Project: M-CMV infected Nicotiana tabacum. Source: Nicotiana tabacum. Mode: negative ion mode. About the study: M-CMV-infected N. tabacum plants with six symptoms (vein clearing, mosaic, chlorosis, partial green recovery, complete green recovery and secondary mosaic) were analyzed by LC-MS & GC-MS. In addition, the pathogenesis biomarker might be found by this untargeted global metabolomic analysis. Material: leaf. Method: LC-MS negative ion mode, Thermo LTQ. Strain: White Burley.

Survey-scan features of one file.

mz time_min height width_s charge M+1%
681.0 5.32 6.1e3 3 - -
225.2 5.32 7.0e3 2 - -
172.4 5.32 6.6e3 11 - -
213.2 5.34 2.7e6 1 1 12
173.1 5.34 1.8e4 7 - -
92.3 5.34 1.7e4 8 - -
914.5 5.34 8.2e3 10 - -
428.1 5.34 7.7e3 1 1 36
271.3 5.34 6.6e3 2 - -
593.1 5.35 5.5e4 2 1 22
299.4 5.35 5.0e4 2 1 18
677.0 5.36 6.5e4 2 1 37
642.5 5.37 8.5e3 3 - -
311.4 5.37 2.0e5 2 1 21
372.9 5.37 8.9e4 2 1 18
235.2 5.37 1.7e4 2 1 19
657.6 5.37 1.3e4 2 1 37
309.4 5.37 9.1e3 2 - -
395.0 5.37 8.0e3 2 - -
643.3 5.37 7.7e3 2 1 51
642.9 5.38 6.1e3 4 1 64
263.4 5.38 5.9e3 2 1 23
375.3 5.38 5.7e3 21 - -
254.5 5.40 2.4e6 2 1 16
253.6 5.40 6.4e5 2 - -
252.5 5.40 8.3e4 2 - -
509.5 5.40 3.7e4 2 - -
508.4 5.40 2.1e4 3 - -
353.4 5.40 1.1e4 2 - -
251.5 5.40 9.8e3 2 - -
507.3 5.40 7.8e3 3 - -
239.3 5.40 7.2e3 2 - -
354.9 5.40 6.9e3 3 - -
505.0 5.40 6.3e3 3 - -
506.3 5.40 6.2e3 3 - -
635.0 5.41 3.3e4 2 - -
653.4 5.41 8.2e3 3 1 47
227.2 5.42 1.6e5 2 1 15
817.7 5.42 1.5e5 8 1 45
277.4 5.42 8.3e4 2 1 17
816.8 5.42 7.2e4 6 - -
913.4 5.42 1.3e4 13 - -
221.2 5.42 8.3e3 2 1 26
397.4 5.42 7.2e3 2 - -
721.7 5.42 6.2e3 10 - -
662.9 5.43 1.2e4 5 - -
106.2 5.43 9.7e3 4 - -
859.0 5.43 8.0e3 5 - -
325.3 5.44 2.3e5 2 1 22
386.9 5.44 1.0e5 2 1 19
656.8 5.44 2.3e4 2 1 36
670.7 5.44 1.0e4 2 - -
373.3 5.44 7.8e3 3 - -
669.5 5.44 6.7e3 9 - -
409.1 5.44 6.3e3 2 - -
815.7 5.45 1.5e5 6 - -
293.3 5.45 2.1e4 2 1 18
321.4 5.45 2.1e4 2 1 25
244.3 5.46 1.2e4 2 1 22
485.4 5.46 5.9e3 2 1 28
242.3 5.47 1.5e4 4 - -
400.7 5.47 1.3e4 3 - -
262.4 5.47 8.5e3 3 - -
506.6 5.47 7.8e3 3 - -
243.3 5.47 6.4e3 2 - -
392.1 5.47 5.7e3 4 - -
253.3 5.47 6.5e4 2 - -
269.4 5.47 1.5e4 6 1 29
301.4 5.47 1.4e4 2 1 24
653.5 5.47 8.5e3 2 1 67
954.3 5.47 5.6e3 4 1 89
271.4 5.48 1.7e4 2 1 16
433.4 5.48 9.3e3 3 1 26
935.4 5.49 4.7e5 6 1 51
481.5 5.49 1.4e5 2 1 36
241.3 5.49 5.2e4 2 - -
506.9 5.49 5.9e3 3 - -
648.8 5.50 2.7e4 15 1 42
291.3 5.50 1.3e4 2 1 22
632.7 5.50 8.5e3 11 - -
665.0 5.50 7.8e3 6 - -
592.7 5.50 6.1e3 14 1 55
339.4 5.51 9.6e4 2 1 22
279.4 5.51 5.8e4 2 1 21
400.9 5.51 4.6e4 2 1 16
645.8 5.51 3.8e4 15 - -
561.6 5.51 2.2e4 18 - -
775.4 5.51 1.8e4 8 1 45
675.4 5.51 8.8e3 2 - -
248.3 5.51 8.5e3 2 - -
399.2 5.51 6.8e3 6 - -
762.8 5.51 5.8e3 12 - -
392.9 5.52 1.3e4 17 - -
953.3 5.52 1.0e4 4 - -
400.2 5.52 7.6e3 4 - -
205.3 5.52 4.9e4 2 1 15
495.4 5.52 1.2e4 3 1 48
355.1 5.52 1.1e4 15 - -
957.4 5.52 9.3e3 9 1 76
668.6 5.52 7.4e3 9 - -
337.4 5.52 5.6e3 2 - -
559.6 5.53 9.5e4 48 1 49
646.8 5.53 6.2e4 16 - -
359.4 5.53 1.3e4 15 - -
417.5 5.53 1.2e4 12 1 45
637.7 5.53 1.1e4 7 - -
321.4 5.53 8.7e3 2 1 28
485.6 5.53 8.3e3 1 - -
407.5 5.53 8.0e3 12 - -
681.0 5.53 7.5e3 7 - -
360.5 5.53 5.6e3 5 - -
305.3 5.54 7.1e5 2 1 21
345.4 5.54 5.6e5 19 1 26
331.4 5.54 3.8e5 19 1 26
445.5 5.54 2.0e5 17 1 40
403.5 5.54 1.1e5 15 1 39
517.6 5.54 1.0e5 17 1 48
759.7 5.54 4.7e4 17 1 67
717.7 5.54 4.1e4 15 1 44
659.7 5.54 2.8e4 16 - -
660.8 5.54 2.3e4 20 - -
874.7 5.54 2.1e4 45 - -
406.6 5.54 1.6e4 6 - -
459.5 5.54 1.4e4 13 1 44
92.3 5.54 1.4e4 4 - -
611.0 5.54 9.5e3 2 1 40
287.4 5.54 6.4e3 3 - -
654.8 5.54 6.3e3 6 - -
106.8 5.54 2.9e4 21 - -
862.4 5.54 1.7e4 3 - -
667.5 5.54 1.2e4 13 - -
859.2 5.54 1.1e4 14 - -
329.4 5.54 8.9e3 9 - -
845.4 5.54 7.1e3 14 - -
808.7 5.54 6.9e3 15 - -
267.4 5.55 9.6e3 3 1 22
483.6 5.56 8.5e3 2 - -
506.6 5.56 8.4e3 11 - -
286.6 5.56 3.6e4 2 - -
301.3 5.56 2.3e4 3 1 26
285.5 5.56 1.2e4 2 - -
885.5 5.56 8.8e3 6 - -
633.9 5.56 5.8e3 7 - -
873.6 5.57 2.7e4 49 - -
773.4 5.57 2.1e4 5 1 58
861.3 5.57 1.3e4 9 - -
106.2 5.57 1.1e4 3 - -
918.9 5.58 3.1e4 1 1 50
832.8 5.58 2.7e4 49 - -
396.4 5.58 1.7e4 2 - -
789.7 5.58 1.7e4 48 - -
887.2 5.58 1.7e4 38 1 63
804.0 5.58 1.1e4 3 - -
772.8 5.58 9.2e3 3 - -
397.4 5.58 7.5e3 3 - -
916.7 5.58 7.1e3 2 1 43
667.1 5.58 6.4e3 3 - -
731.7 5.58 5.6e3 17 - -
255.3 5.59 1.5e6 2 1 17
473.5 5.59 6.3e5 2 1 33
534.8 5.59 3.2e5 2 1 22
804.8 5.59 2.7e4 2 1 38
818.8 5.59 2.2e4 2 - -
862.2 5.59 2.1e4 15 1 44
875.7 5.59 1.3e4 25 - -
820.3 5.59 1.2e4 4 - -
846.4 5.59 8.4e3 17 - -
878.2 5.59 8.2e3 2 - -
847.5 5.59 7.9e3 10 - -
807.3 5.59 6.6e3 2 1 57
803.3 5.59 6.1e3 3 - -
858.6 5.59 5.7e3 2 - -
848.3 5.59 1.3e4 16 1 58
506.9 5.59 8.1e3 3 - -
353.3 5.59 6.0e3 5 - -
392.1 5.59 5.8e3 3 - -
873.0 5.60 8.1e3 2 - -
173.0 5.61 2.9e4 52 1 8
774.9 5.61 6.2e3 3 - -
495.4 5.61 1.4e4 3 1 41
352.5 5.61 1.1e4 2 - -
953.5 5.61 5.6e3 9 - -
790.7 5.62 1.3e4 48 - -
281.3 5.63 2.0e5 2 1 19
263.4 5.64 6.8e3 3 - -
661.8 5.65 1.0e4 22 - -
350.1 5.65 7.0e3 1 - -
349.3 5.66 8.6e3 4 - -
348.5 5.66 8.4e3 35 - -
219.2 5.66 9.0e4 3 1 20
299.3 5.66 7.0e3 2 - -
411.9 5.67 1.9e4 3 1 25
336.4 5.68 3.3e4 4 1 26
398.0 5.68 9.5e3 5 - -
269.4 5.69 2.1e4 2 - -
399.0 5.69 8.7e3 5 - -
367.5 5.69 6.0e3 5 - -
400.2 5.70 8.0e3 5 - -
831.7 5.73 3.4e4 47 - -
759.1 5.73 6.0e3 2 - -
938.6 5.75 7.1e3 11 - -
639.1 5.76 5.6e3 5 1 34
636.9 5.78 1.6e4 9 - -
664.2 5.78 8.3e3 4 - -
839.6 5.78 7.3e3 4 1 62
318.6 5.78 9.8e5 2 1 19
317.6 5.78 2.8e5 2 - -
833.7 5.78 4.8e4 7 1 47
637.6 5.78 2.3e4 2 1 39
664.7 5.78 1.0e4 6 - -
316.6 5.79 3.0e4 2 - -
665.2 5.79 6.4e3 9 - -
709.6 5.80 7.2e3 21 - -
283.4 5.83 7.0e5 2 1 19
641.3 5.83 7.0e3 3 1 61
621.8 5.84 1.6e4 43 - -
356.3 5.85 4.0e4 3 - -
135.0 5.85 2.9e4 3 - -
92.3 5.85 1.5e4 4 - -
399.0 5.85 1.5e4 5 - -
773.6 5.85 8.5e3 9 - -
385.1 5.85 6.6e3 3 - -
689.1 5.85 6.6e3 2 - -
432.7 5.85 6.2e3 2 - -
400.9 5.86 4.6e5 3 1 17
357.1 5.86 2.4e5 3 1 21
91.0 5.86 2.7e4 3 - -
715.2 5.86 1.3e4 2 1 45
398.7 5.86 1.0e4 10 - -
428.9 5.86 7.2e3 6 1 33
400.0 5.86 5.2e4 3 - -
134.4 5.86 9.3e3 4 - -
418.6 5.86 7.7e3 5 - -
392.9 5.86 6.7e3 10 - -
419.6 5.86 5.6e3 4 - -
620.8 5.88 3.8e4 25 - -
791.7 5.88 7.8e3 44 - -
513.3 5.88 6.6e3 4 1 25
745.3 5.88 9.5e4 5 1 46
622.8 5.88 6.3e3 30 - -
844.8 5.90 6.0e3 8 - -
845.7 5.91 6.3e3 16 - -
637.6 5.91 5.8e3 2 - -
480.4 5.93 1.5e5 2 1 34
541.9 5.93 5.9e4 2 1 35
111.9 5.93 3.7e4 49 - -
872.3 5.93 1.4e4 29 - -
541.0 5.93 6.2e3 3 - -
886.2 5.96 2.1e4 20 - -
873.1 5.96 7.0e3 3 - -
619.8 5.97 1.1e4 24 - -
885.2 5.99 1.9e4 20 - -
871.3 5.99 9.7e3 24 - -
184.1 5.99 1.1e4 47 - -
745.6 6.01 1.6e4 6 - -
747.3 6.02 6.7e4 5 1 43
845.3 6.02 8.6e3 17 - -
406.6 6.04 1.2e4 14 - -
383.5 6.04 6.2e3 4 1 42
667.5 6.05 9.5e3 22 - -
562.7 6.05 8.0e3 22 - -
106.2 6.05 7.5e3 9 - -
907.4 6.05 6.5e3 5 1 72
618.7 6.05 1.4e4 26 - -
392.7 6.05 6.0e3 4 - -
663.7 6.06 3.1e4 3 - -
683.4 6.07 6.1e3 8 1 55
859.2 6.09 1.6e4 19 - -
505.9 6.09 5.9e3 4 - -
638.8 6.09 5.8e3 14 - -
647.8 6.10 2.8e4 28 - -
669.6 6.10 7.1e3 7 1 64
861.6 6.10 7.5e3 14 - -
254.5 6.10 6.5e3 6 - -
773.7 6.11 6.1e3 19 - -
837.6 6.12 2.4e4 3 1 49
644.7 6.12 2.2e4 26 - -
860.2 6.12 1.1e4 16 - -
406.8 6.12 9.9e3 4 - -
911.4 6.12 7.3e3 7 - -
186.1 6.13 2.0e4 47 - -
506.5 6.16 6.8e3 5 - -
311.4 6.17 1.2e4 2 1 26
847.6 6.18 5.6e3 7 - -
665.1 6.19 5.6e3 16 - -
843.7 6.20 2.6e4 5 1 75
743.6 6.22 1.6e4 4 1 39
848.4 6.22 9.3e3 12 1 50
373.0 6.22 7.2e4 2 1 20
372.3 6.22 9.8e3 3 - -
819.4 6.22 6.7e3 11 - -
329.0 6.23 3.6e4 3 1 18
913.4 6.23 6.7e3 5 1 44
719.6 6.25 1.5e4 6 1 38
671.6 6.25 9.8e3 5 1 46
741.5 6.25 6.9e3 3 1 52
228.8 6.26 6.7e3 11 - -
144.9 6.27 4.3e4 11 - -
133.0 6.29 7.6e3 39 - -
92.3 6.44 1.2e4 6 - -
